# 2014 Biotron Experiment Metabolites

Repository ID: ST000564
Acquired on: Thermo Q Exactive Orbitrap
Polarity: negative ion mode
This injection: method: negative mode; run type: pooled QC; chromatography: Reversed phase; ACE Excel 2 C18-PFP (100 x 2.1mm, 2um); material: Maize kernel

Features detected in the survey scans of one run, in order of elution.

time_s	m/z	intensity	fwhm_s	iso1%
794	445.1486	3.2e4	4	-
794	113.1102	2.6e4	11	-
794	283.1914	2.4e4	6	-
794	383.2799	1.5e4	5	-
794	96.9597	1.5e5	6	-
794	112.9542	5.0e4	6	-
794	90.9805	3.1e4	6	-
794	96.0087	1.8e4	4	-
795	361.1635	8.1e4	6	22
795	112.9596	2.8e4	17	-
795	429.1495	2.8e4	6	-
795	339.1809	2.0e4	6	-
795	378.1646	1.6e4	4	-
796	199.1337	2.0e4	7	-
796	285.2068	8.9e4	5	17
796	270.0952	1.7e4	4	-
796	269.2117	1.6e4	4	-
797	292.0798	2.6e4	5	-
797	790.5963	1.6e4	5	-
797	91.0219	1.6e4	19	-
797	353.1942	1.5e4	2	-
797	266.1028	1.5e5	4	14
798	140.9861	1.4e5	3	-
798	96.9597	1.4e5	4	-
798	113.0177	5.1e4	16	-
798	271.2275	3.7e4	18	-
798	91.0265	2.9e4	9	-
798	113.0104	2.8e4	8	-
798	334.0909	2.0e4	4	-
798	138.8601	1.5e4	8	-
798	112.9717	6.1e4	3	-
798	90.9932	3.6e4	6	-
798	112.9608	2.6e4	6	-
798	90.9848	1.7e4	6	-
799	223.1340	2.4e4	5	-
799	91.0273	2.1e4	2	-
799	112.9541	5.3e4	5	-
799	90.9805	3.2e4	4	-
799	371.2440	2.3e4	4	-
799	332.9216	1.5e4	4	-
799	113.0164	4.1e4	2	-
799	268.9760	2.1e4	2	-
800	89.0240	1.3e5	5	-
800	215.1651	1.7e4	12	-
800	253.1806	1.7e4	6	-
801	90.9812	2.4e4	3	-
801	367.1496	2.0e4	5	-
801	140.9861	1.4e5	5	-
801	275.1688	2.6e4	20	-
801	413.1555	5.1e4	4	22
801	112.9545	3.9e4	3	-
801	379.1552	3.1e4	14	-
801	345.1681	2.4e4	5	-
802	277.1807	5.1e4	5	25
802	356.2438	3.7e4	6	-
802	239.0672	3.0e4	5	-
802	279.1634	1.1e5	6	16
802	481.1429	1.7e4	4	-
802	132.9916	1.7e4	13	-
803	75.0081	5.1e4	13	-
803	421.1878	5.5e4	5	25
803	381.2258	5.0e4	6	35
803	262.0691	5.0e4	5	-
804	195.0794	1.7e4	2	-
804	489.1744	1.7e4	3	-
804	269.2118	1.6e4	4	-
804	449.2127	1.6e4	6	-
804	389.1720	5.5e4	3	25
804	249.9636	9.3e4	431	-
804	229.1808	2.4e4	6	-
804	120.0202	1.5e4	11	-
805	128.9597	4.7e4	456	-
805	325.2020	1.8e4	6	-
805	405.1052	1.5e4	2	-
805	308.0752	5.9e4	5	15
805	112.9529	4.6e4	6	-
805	426.9235	2.2e4	2	-
805	132.9916	1.7e4	5	-
805	180.9236	1.8e4	2	-
806	428.3011	1.6e4	2	-
806	113.0106	2.2e4	4	-
807	112.9537	5.1e4	8	-
808	243.1963	1.5e4	7	-
808	211.1336	4.2e4	4	-
808	465.2140	3.3e4	4	-
808	75.0081	5.3e4	10	-
809	96.9597	1.2e5	3	-
809	421.2257	3.4e4	5	32
809	132.9916	1.6e4	4	-
810	96.9597	1.3e5	11	-
810	91.0268	2.8e4	8	-
811	441.2521	9.1e4	5	28
811	113.0179	4.9e4	1	-
811	453.9260	1.7e4	8	-
812	485.2779	4.5e4	5	30
812	112.9597	2.4e4	8	-
812	113.0167	5.3e4	3	-
812	300.1240	4.2e4	4	-
812	377.1937	2.2e4	4	-
812	112.9724	7.3e4	10	-
